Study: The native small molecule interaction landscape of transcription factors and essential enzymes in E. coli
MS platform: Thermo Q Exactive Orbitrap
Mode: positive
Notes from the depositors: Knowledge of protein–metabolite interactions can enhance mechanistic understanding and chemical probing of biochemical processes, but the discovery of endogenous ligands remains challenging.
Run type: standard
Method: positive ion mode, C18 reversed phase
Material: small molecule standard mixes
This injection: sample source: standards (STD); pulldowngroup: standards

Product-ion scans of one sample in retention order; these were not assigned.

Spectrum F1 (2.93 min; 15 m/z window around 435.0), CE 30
strong (>30%): 51.9408 55.9352 70.0658 72.0814 84.0811 84.9601 86.0972 90.9482 120.0812 123.0802 226.8943 308.8068 336.7995 424.7757 428.1345
medium (5-30%): 50.5394 56.9657 72.9380 78.7200 84.0450 84.1205 93.0706 95.0498 109.0649 121.1009 252.9088 259.9046 302.9151

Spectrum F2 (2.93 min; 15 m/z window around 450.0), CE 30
strong (>30%): 428.1336 445.1600
medium (5-30%): 98.0604 126.0546 154.0498 267.0649 321.0767 339.0844 410.1238 429.1373 430.1402 446.1636
weak (<5%): 58.0658 201.0538 269.0808 293.0810 447.1641

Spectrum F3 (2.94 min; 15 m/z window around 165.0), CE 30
strong (>30%): 56.9430 72.9377 84.9602 90.9481 104.9636 108.9585 122.9740 132.9583 150.9687
medium (5-30%): 61.0114 102.9706 109.0649 111.0235 116.9656 118.9426 120.9807 123.0805 130.9807 134.9732 136.9530 139.0350 153.0507 155.0301 157.0102 158.9899 159.0129 163.0387 165.0544

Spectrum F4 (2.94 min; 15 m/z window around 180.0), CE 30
strong (>30%): 79.0218 90.9481 134.9560 146.0599 150.9510 152.9665 168.9615 173.0053
medium (5-30%): 55.9351 56.9430 61.0114 72.9377 84.9602 89.9403 107.9507 108.9585 123.0806 125.9609 132.9589 136.9528 153.0510 154.9074 158.9900 159.0127 169.0457 172.9898 174.0548 174.9848

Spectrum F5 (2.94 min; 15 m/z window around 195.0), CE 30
strong (>30%): 72.9377 84.9602 90.9481 132.9584 150.9509 152.9662 168.9745 173.0053 174.9852 183.0615 184.9692 185.0056 187.0212 189.0006 194.1173
medium (5-30%): 51.9408 55.9352 56.9656 89.0602 102.9706 134.9559 135.0438 136.9529 150.9684 157.0104 169.0456 180.9841 186.9352

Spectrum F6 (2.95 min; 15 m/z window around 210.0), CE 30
strong (>30%): 72.9378 84.9602 90.9482 105.0338 147.0439 150.9510 172.9894 173.0055 187.0210 190.9998 194.9440 196.9326 203.0161 207.0226
medium (5-30%): 51.9408 56.9430 56.9655 91.0546 134.9562 152.9664 168.9610 168.9745 176.9329 178.0497 189.0000 198.9849 202.9630 205.0343

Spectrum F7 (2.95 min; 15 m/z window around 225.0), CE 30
strong (>30%): 84.9602 107.0494 135.0439 224.9270
medium (5-30%): 56.9655 72.9377 91.0546 102.9705 119.0492 120.9809 165.0699 183.0803 192.9105 196.9323 210.9209 211.0751 224.1279 225.0333
weak (<5%): 93.0703 111.0443 174.8999 220.9047

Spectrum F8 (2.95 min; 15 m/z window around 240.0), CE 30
strong (>30%): 220.9893 226.8933
medium (5-30%): 56.9429 72.9377 90.9481 131.0490 147.0438 178.9789 180.8877 196.9893 197.8904 202.9786 208.8827 215.9012 218.9735 224.8979 224.9268 236.8774 236.9840
weak (<5%): 55.9351

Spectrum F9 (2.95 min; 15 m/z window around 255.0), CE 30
strong (>30%): 51.9407 72.9377 84.9602 90.9481 196.9324 221.9924 224.9269 226.8935 227.8942 238.9424 240.9396
medium (5-30%): 55.9351 56.9429 102.9704 136.9529 147.0439 172.9897 192.9104 196.9564 208.8831 215.9019 218.8686 219.8749 236.8783 239.0491 244.8600 247.0261 248.9677

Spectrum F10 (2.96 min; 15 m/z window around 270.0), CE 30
strong (>30%): 84.9602 208.8830 220.9895 226.8935 254.8882
medium (5-30%): 51.9408 55.9351 56.9430 72.9378 90.9482 147.0442 172.9894 178.9792 180.8880 197.8905 202.9793 215.9017 218.8682 219.8750 224.8987 224.9264 236.8778 236.9841 240.9397 262.9838 264.8726 264.9128 264.9792

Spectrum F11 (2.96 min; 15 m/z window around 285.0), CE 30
strong (>30%): 208.8831 220.9895 226.8935 264.8728 264.9789 274.9101 282.8827
medium (5-30%): 51.9407 55.9351 72.9378 84.9602 147.0437 178.9786 180.8877 196.9893 197.8906 202.9790 218.8684 218.9740 224.9272 236.8776 236.9843 246.9685 254.8883 258.9138 268.9329 284.8935 285.0391

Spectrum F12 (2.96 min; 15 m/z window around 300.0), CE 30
strong (>30%): 51.9408 84.9603 90.9481 123.0806 208.8829 218.8688 224.9273 226.8935 236.8778 254.8886 258.9148 268.9042 274.9100 288.9263
medium (5-30%): 55.9352 72.9377 172.9896 180.8877 192.9100 219.8748 258.8646 264.8730 270.8651 276.8753 282.8831 284.8936 284.9308 298.9093
